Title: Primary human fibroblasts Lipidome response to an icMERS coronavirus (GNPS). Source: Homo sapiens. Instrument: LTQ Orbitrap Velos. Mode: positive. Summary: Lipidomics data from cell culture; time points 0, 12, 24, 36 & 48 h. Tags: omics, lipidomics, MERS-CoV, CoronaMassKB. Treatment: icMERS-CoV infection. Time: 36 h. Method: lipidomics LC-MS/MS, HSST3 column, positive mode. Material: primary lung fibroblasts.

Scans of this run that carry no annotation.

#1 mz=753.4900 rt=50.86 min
```text
m=146.9814 i=91
m=147.9848 i=5
m=184.0728 i=21
m=547.4707 i=5
m=548.4738 i=36
m=569.4532 i=18
m=570.4562 i=100
m=693.4447 i=6
m=694.4483 i=59
```

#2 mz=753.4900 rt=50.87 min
```text
m=569.5473 i=14
m=570.5516 i=17
m=693.5560 i=83
m=694.5292 i=100
```

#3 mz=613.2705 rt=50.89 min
```text
m=239.2216 i=27
m=269.2527 i=3
m=327.3388 i=24
m=339.9597 i=14
m=355.1207 i=5
m=356.1188 i=13
m=357.1104 i=17
m=358.0772 i=14
m=594.6703 i=8
m=596.1962 i=100
```

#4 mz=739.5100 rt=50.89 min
```text
m=146.9815 i=3
m=155.0099 i=9
m=184.0728 i=100
m=185.0763 i=14
m=211.0360 i=6
m=556.4388 i=4
m=598.4852 i=3
m=624.3860 i=3
m=680.4360 i=5
m=739.5206 i=26
```

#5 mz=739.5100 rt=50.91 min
```text
m=184.0634 i=44
m=185.0627 i=5
m=211.1217 i=3
m=265.3266 i=4
m=401.4094 i=3
m=419.3021 i=3
m=475.4338 i=5
m=555.6285 i=3
m=556.6068 i=8
m=596.5836 i=6
m=597.6826 i=3
m=598.6833 i=37
m=603.7477 i=10
m=608.8345 i=8
m=609.6556 i=5
m=613.1183 i=3
m=624.6044 i=7
m=663.6786 i=5
m=678.6074 i=5
m=679.6256 i=52
m=680.6152 i=100
m=681.6173 i=12
m=721.4899 i=21
m=722.5731 i=9
```

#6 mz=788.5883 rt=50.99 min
```text
m=184.0539 i=52
m=601.7379 i=6
m=602.7573 i=11
m=603.6376 i=100
m=604.3416 i=3
m=647.6345 i=16
m=703.5905 i=13
m=728.8823 i=5
m=729.5796 i=21
m=730.6494 i=27
m=732.5574 i=4
m=770.0979 i=6
m=770.8228 i=16
m=771.7925 i=9
```

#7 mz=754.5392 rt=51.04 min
```text
m=184.0464 i=100
m=185.0183 i=14
m=695.5809 i=10
m=696.6422 i=8
```

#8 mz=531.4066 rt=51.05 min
```text
m=111.1199 i=7
m=167.1690 i=3
m=185.1855 i=4
m=273.2226 i=43
m=291.2171 i=33
m=345.2610 i=100
m=475.4114 i=7
m=512.6069 i=4
m=513.5026 i=65
```

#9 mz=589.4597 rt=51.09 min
```text
m=263.2953 i=4
m=319.3405 i=4
m=327.3695 i=3
m=339.3890 i=12
m=341.3888 i=10
m=445.7575 i=3
m=485.4764 i=3
m=503.5387 i=3
m=513.5663 i=5
m=515.6202 i=12
m=529.6185 i=15
m=531.6019 i=36
m=533.4872 i=15
m=543.7431 i=6
m=544.6855 i=4
m=553.5944 i=8
m=554.4329 i=4
m=557.6880 i=7
m=570.6438 i=12
m=571.5922 i=100
m=572.5051 i=13
```

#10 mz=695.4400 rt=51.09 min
```text
m=146.9816 i=3
m=184.0728 i=100
m=185.0762 i=36
m=186.0771 i=27
m=193.1581 i=8
m=221.1528 i=46
m=307.1092 i=4
m=363.1709 i=70
m=419.2331 i=53
m=475.2968 i=12
m=499.2585 i=3
m=527.2535 i=7
m=555.3212 i=5
m=583.3160 i=13
m=611.3879 i=4
m=639.3787 i=15
m=695.4397 i=7
```

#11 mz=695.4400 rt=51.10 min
```text
m=184.0928 i=11
m=185.1144 i=5
m=336.2526 i=4
m=363.2242 i=9
m=419.2863 i=27
m=475.3578 i=37
m=565.4250 i=3
m=570.5729 i=4
m=583.4374 i=10
m=611.5519 i=4
m=621.4896 i=7
m=639.4682 i=91
m=647.5392 i=100
m=661.5552 i=3
m=677.5286 i=12
```

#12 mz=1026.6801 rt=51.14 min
```text
m=227.2783 i=6
m=283.2613 i=10
m=403.3743 i=4
m=413.2306 i=8
m=452.3475 i=4
m=520.6786 i=9
m=521.6263 i=15
m=522.6304 i=9
m=538.7605 i=5
m=539.6929 i=6
m=540.8026 i=7
m=603.5938 i=4
m=647.6167 i=5
m=753.5690 i=6
m=822.7931 i=6
m=846.7853 i=4
m=855.9540 i=5
m=862.8627 i=5
m=863.7134 i=7
m=864.8325 i=10
m=871.9060 i=8
m=895.7070 i=4
m=903.9640 i=6
m=938.5931 i=4
m=982.9871 i=4
m=994.8687 i=8
m=1008.9495 i=100
m=1009.9028 i=59
```

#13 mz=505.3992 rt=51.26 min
```text
m=283.2194 i=3
m=431.4825 i=5
m=445.4795 i=7
m=447.5117 i=6
m=449.3185 i=8
m=459.5085 i=4
m=460.5073 i=3
m=475.3410 i=4
m=487.4776 i=100
m=488.4524 i=8
m=489.1776 i=3
m=497.0169 i=8
```

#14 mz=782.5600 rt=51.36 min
```text
m=184.0020 i=100
m=185.0094 i=25
m=186.0231 i=7
m=641.5825 i=12
m=723.5944 i=9
m=764.6349 i=4
```

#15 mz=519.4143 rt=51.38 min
```text
m=123.1088 i=3
m=151.1818 i=5
m=165.1695 i=4
m=179.1637 i=3
m=263.2050 i=8
m=281.1147 i=4
m=379.2740 i=3
m=393.4600 i=5
m=403.4899 i=4
m=432.4705 i=16
m=433.4223 i=5
m=445.3007 i=5
m=448.7490 i=3
m=459.5141 i=11
m=461.4293 i=10
m=462.5186 i=3
m=463.4190 i=12
m=483.4857 i=9
m=487.5830 i=8
m=501.5055 i=100
m=502.5811 i=14
m=503.3084 i=6
m=510.6907 i=4
```

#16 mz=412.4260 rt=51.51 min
```text
m=300.3351 i=7
m=301.1964 i=5
m=394.3953 i=100
m=395.3401 i=9
```

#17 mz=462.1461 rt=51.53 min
```text
m=95.0859 i=4
m=109.1013 i=10
m=119.0009 i=4
m=123.1171 i=4
m=149.0445 i=26
m=150.0419 i=4
m=167.0557 i=4
m=321.9370 i=4
m=341.0179 i=13
m=342.0178 i=46
m=359.0280 i=35
m=360.0284 i=100
m=417.3311 i=4
m=430.0897 i=28
m=445.4495 i=7
```

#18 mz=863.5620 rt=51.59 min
```text
m=287.1816 i=9
m=577.7217 i=47
m=581.4879 i=16
m=595.9401 i=9
m=596.8800 i=11
m=597.7316 i=11
m=599.4703 i=8
m=603.7268 i=34
m=623.6583 i=8
m=650.7323 i=5
m=651.7131 i=12
m=677.8320 i=19
m=678.7959 i=71
m=727.5815 i=7
m=728.5326 i=5
m=730.7777 i=6
m=732.6797 i=28
m=751.4117 i=6
m=764.7603 i=5
m=778.6488 i=34
m=803.8905 i=8
m=805.7977 i=12
m=819.7955 i=6
m=831.7345 i=100
m=834.3182 i=8
m=845.7317 i=75
m=846.7207 i=12
m=854.8234 i=5
```

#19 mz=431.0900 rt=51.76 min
```text
m=98.9840 i=13
m=149.0444 i=23
m=151.0411 i=7
m=167.0550 i=6
m=201.1268 i=3
m=202.1304 i=4
m=208.9524 i=5
m=225.0426 i=3
m=341.0170 i=10
m=342.0176 i=9
m=343.0146 i=52
m=359.0276 i=18
m=360.0281 i=15
m=361.0251 i=100
m=431.0859 i=27
```

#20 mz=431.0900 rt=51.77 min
```text
m=320.9438 i=4
m=341.0460 i=16
m=342.0705 i=16
m=343.0535 i=100
m=360.9971 i=4
```

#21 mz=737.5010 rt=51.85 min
```text
m=106.8830 i=6
m=115.0900 i=5
m=152.9743 i=6
m=177.1415 i=6
m=184.0727 i=100
m=185.0766 i=19
m=258.0584 i=7
m=309.8739 i=5
m=327.1754 i=13
m=342.0028 i=8
m=345.0486 i=6
m=356.9908 i=6
m=384.8785 i=7
m=442.7366 i=6
m=473.7686 i=6
m=489.9266 i=6
m=493.2414 i=17
m=495.2576 i=7
m=549.3120 i=27
m=554.4892 i=9
m=567.0220 i=6
m=569.4729 i=6
m=605.3757 i=19
m=639.4427 i=21
m=661.4424 i=7
m=710.7556 i=5
m=711.1147 i=5
m=711.1657 i=5
```

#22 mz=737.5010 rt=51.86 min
```text
m=184.0883 i=7
m=551.7371 i=4
m=552.6578 i=28
m=596.6747 i=14
m=639.5269 i=30
m=647.5607 i=5
m=661.6447 i=6
m=677.7870 i=4
m=678.7760 i=17
m=679.5646 i=100
m=680.5022 i=4
m=681.5933 i=4
m=691.6591 i=3
m=719.6704 i=20
m=720.6632 i=8
```

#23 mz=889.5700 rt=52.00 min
```text
m=131.0853 i=8
m=137.0681 i=6
m=147.1079 i=6
m=176.1520 i=7
m=184.0728 i=37
m=189.1223 i=13
m=233.0678 i=100
m=265.0936 i=9
m=269.2245 i=16
m=270.2295 i=17
m=287.2361 i=16
m=288.2398 i=13
m=330.9012 i=6
m=339.1093 i=7
m=341.3040 i=34
m=342.3080 i=31
m=343.2644 i=14
m=343.3119 i=16
m=344.2656 i=21
m=345.2669 i=14
m=350.6972 i=5
m=363.2624 i=5
m=397.1221 i=5
m=576.4565 i=6
m=603.5331 i=32
m=625.5223 i=11
m=629.5372 i=19
m=729.8580 i=6
```

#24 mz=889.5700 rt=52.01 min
```text
m=342.3447 i=3
m=603.5771 i=8
m=623.5931 i=3
m=627.6384 i=21
m=628.6972 i=30
m=629.6273 i=100
m=758.6735 i=7
m=857.6655 i=46
m=871.5999 i=7
```

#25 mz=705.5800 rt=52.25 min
```text
m=184.0730 i=100
m=185.0766 i=26
m=186.0772 i=11
```

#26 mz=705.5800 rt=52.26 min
```text
m=184.0463 i=100
m=185.0210 i=28
m=186.0208 i=10
m=686.6971 i=7
m=687.6802 i=13
```

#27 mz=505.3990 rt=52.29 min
```text
m=281.1702 i=4
m=379.4688 i=6
m=405.4278 i=3
m=417.2081 i=6
m=447.5299 i=11
m=449.3605 i=5
m=463.5463 i=3
m=473.5741 i=34
m=475.6544 i=13
m=477.2968 i=3
m=487.5282 i=100
m=488.4171 i=14
m=497.1786 i=11
```

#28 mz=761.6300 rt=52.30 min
```text
m=184.0282 i=100
m=185.0885 i=18
m=281.1071 i=8
m=282.1036 i=9
m=283.0889 i=12
m=284.2279 i=9
m=430.2094 i=5
m=431.2737 i=5
m=432.3052 i=4
m=504.4086 i=6
m=505.2061 i=11
m=506.1994 i=12
m=575.6138 i=5
m=576.6600 i=41
m=589.6307 i=3
m=620.6442 i=10
m=634.4719 i=4
m=647.7102 i=4
m=661.5814 i=4
m=684.9081 i=3
m=685.8035 i=5
m=703.7775 i=16
m=743.6151 i=15
m=744.8433 i=15
```

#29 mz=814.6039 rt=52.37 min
```text
m=184.1282 i=6
m=283.3105 i=8
m=627.6645 i=21
m=628.6746 i=16
m=629.6472 i=100
m=630.5917 i=3
m=673.6069 i=12
m=716.7257 i=3
m=755.6866 i=8
m=796.7609 i=6
```

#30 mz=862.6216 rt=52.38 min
```text
m=520.5679 i=36
m=538.4877 i=10
m=677.6262 i=6
m=700.5448 i=3
m=730.7125 i=3
m=731.6212 i=14
m=844.7236 i=100
```

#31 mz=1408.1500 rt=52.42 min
```text
m=686.6671 i=4
m=703.6957 i=65
m=704.6841 i=100
m=705.6542 i=43
m=717.6984 i=3
m=718.7396 i=4
m=886.0818 i=3
m=886.7698 i=34
m=887.7207 i=72
m=888.7346 i=42
```

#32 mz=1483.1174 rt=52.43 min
```text
m=703.6656 i=49
m=780.6697 i=81
m=794.7012 i=7
m=963.7179 i=100
```

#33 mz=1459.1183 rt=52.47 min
```text
m=703.6671 i=51
m=756.6553 i=78
m=770.6778 i=8
m=939.7164 i=100
```

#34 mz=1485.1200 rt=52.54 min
```text
m=98.9840 i=4
m=124.9996 i=10
m=184.0728 i=100
m=185.0765 i=10
```

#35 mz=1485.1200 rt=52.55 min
```text
m=703.6910 i=39
m=704.7141 i=50
m=705.6797 i=16
m=718.6787 i=3
m=780.7034 i=51
m=781.6805 i=74
m=782.6740 i=37
m=794.7207 i=5
m=795.7192 i=9
m=796.6692 i=4
m=963.7521 i=60
m=964.7686 i=100
m=965.7385 i=50
```

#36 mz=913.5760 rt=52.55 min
```text
m=95.0856 i=5
m=118.0857 i=3
m=145.1002 i=6
m=159.1168 i=4
m=171.1157 i=5
m=184.0727 i=56
m=185.1320 i=4
m=199.1474 i=6
m=213.1624 i=5
m=215.1775 i=4
m=227.1797 i=3
m=271.2419 i=3
m=295.2419 i=15
m=310.0778 i=4
m=313.2515 i=42
m=329.2449 i=5
m=341.3038 i=55
m=351.2708 i=7
m=369.2777 i=100
m=387.2874 i=11
m=627.5327 i=4
m=653.5483 i=64
m=671.5609 i=5
m=913.5774 i=4
```

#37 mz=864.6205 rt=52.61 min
```text
m=184.1443 i=6
m=520.6707 i=7
m=521.7236 i=11
m=522.6814 i=13
m=540.7150 i=11
m=582.4457 i=3
m=604.8105 i=4
m=609.7227 i=4
m=627.7985 i=3
m=679.6619 i=100
m=702.6564 i=4
m=719.7808 i=5
m=732.8164 i=4
m=733.7491 i=6
m=788.9596 i=3
m=805.7894 i=6
m=806.7913 i=16
m=832.6879 i=4
m=846.7350 i=64
m=847.8177 i=13
```

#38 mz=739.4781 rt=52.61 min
```text
m=184.0727 i=100
m=185.0761 i=12
m=311.2577 i=7
m=312.2616 i=5
m=340.3192 i=3
m=598.4892 i=14
m=647.4175 i=4
```

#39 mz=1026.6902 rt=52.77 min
```text
m=284.3107 i=5
m=432.2200 i=4
m=522.6044 i=18
m=540.6240 i=100
m=565.6060 i=4
m=585.7192 i=3
m=605.3392 i=5
m=615.8172 i=3
m=623.5485 i=8
m=702.7738 i=40
m=703.6737 i=4
m=705.6803 i=7
m=791.7140 i=4
m=839.6351 i=4
m=864.7510 i=58
m=914.7726 i=6
m=968.1532 i=4
m=985.9288 i=5
m=992.9559 i=3
m=995.0084 i=6
m=1009.0232 i=32
```

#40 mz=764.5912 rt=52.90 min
```text
m=184.0358 i=30
m=577.7101 i=7
m=578.6260 i=7
m=579.6458 i=44
m=623.6124 i=100
m=706.6772 i=24
```

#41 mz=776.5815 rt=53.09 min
```text
m=184.0211 i=100
m=591.6294 i=95
m=635.5878 i=15
m=758.8722 i=5
```

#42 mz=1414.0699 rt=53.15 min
```text
m=706.6684 i=77
m=707.6395 i=100
m=708.6211 i=35
m=720.6538 i=10
m=721.6608 i=15
m=722.6537 i=5
m=889.7528 i=4
m=890.7406 i=7
m=1355.2462 i=3
```

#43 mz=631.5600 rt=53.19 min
```text
m=147.1324 i=7
m=161.1162 i=10
m=163.1118 i=17
m=164.1656 i=9
m=173.1134 i=7
m=175.2136 i=12
m=189.2403 i=11
m=203.2280 i=8
m=267.2668 i=18
m=268.2484 i=17
m=271.2811 i=14
m=272.3428 i=12
m=289.3117 i=13
m=290.3211 i=27
m=291.3327 i=11
m=327.2297 i=7
m=328.2958 i=14
m=329.3777 i=7
m=343.4220 i=8
m=345.3469 i=47
m=346.3279 i=100
m=347.3033 i=59
m=539.6618 i=9
m=556.7117 i=9
m=557.6616 i=19
m=573.6202 i=10
m=575.7005 i=21
m=613.7253 i=56
```

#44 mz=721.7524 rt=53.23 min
```text
m=184.0730 i=100
m=185.0765 i=26
m=186.0773 i=18
m=198.0885 i=5
```

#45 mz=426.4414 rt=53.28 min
```text
m=370.4582 i=4
m=398.4009 i=3
m=408.4944 i=100
m=409.4348 i=13
```

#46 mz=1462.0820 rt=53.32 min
```text
m=706.6851 i=83
m=707.6602 i=39
m=720.6937 i=12
m=721.6855 i=7
m=756.6791 i=100
m=757.6802 i=56
m=770.6825 i=14
m=771.7135 i=8
m=889.8306 i=5
m=939.7192 i=5
m=940.7643 i=4
m=1403.2129 i=4
m=1404.2511 i=6
```

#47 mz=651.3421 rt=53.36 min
```text
m=295.3029 i=65
m=322.0418 i=35
m=594.5247 i=5
m=595.5211 i=7
m=632.9788 i=10
m=634.3007 i=100
```

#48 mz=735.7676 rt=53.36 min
```text
m=124.9996 i=5
m=184.0729 i=100
m=185.0765 i=24
m=186.0773 i=14
m=368.3881 i=10
```

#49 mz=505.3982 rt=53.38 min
```text
m=417.4418 i=5
m=418.4768 i=7
m=427.2166 i=3
m=448.7152 i=4
m=449.4892 i=11
m=459.4920 i=7
m=460.4889 i=3
m=461.3848 i=3
m=469.4214 i=8
m=472.9247 i=4
m=475.5045 i=75
m=487.4865 i=100
m=488.4926 i=11
m=496.9782 i=4
```

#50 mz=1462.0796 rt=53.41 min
```text
m=706.6432 i=79
m=720.6422 i=11
m=730.7428 i=6
m=732.6407 i=5
m=756.6733 i=100
m=770.6843 i=14
m=889.7068 i=4
m=939.7350 i=6
m=1403.2668 i=6
```

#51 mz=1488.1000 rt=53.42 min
```text
m=706.0471 i=3
m=706.6629 i=77
m=707.6382 i=11
m=720.6810 i=14
m=732.6930 i=16
m=744.7700 i=4
m=756.6886 i=20
m=770.7463 i=4
m=780.7080 i=10
m=781.6947 i=13
m=782.7015 i=100
m=796.7693 i=14
m=889.7546 i=5
m=965.8866 i=5
m=1429.2197 i=6
```
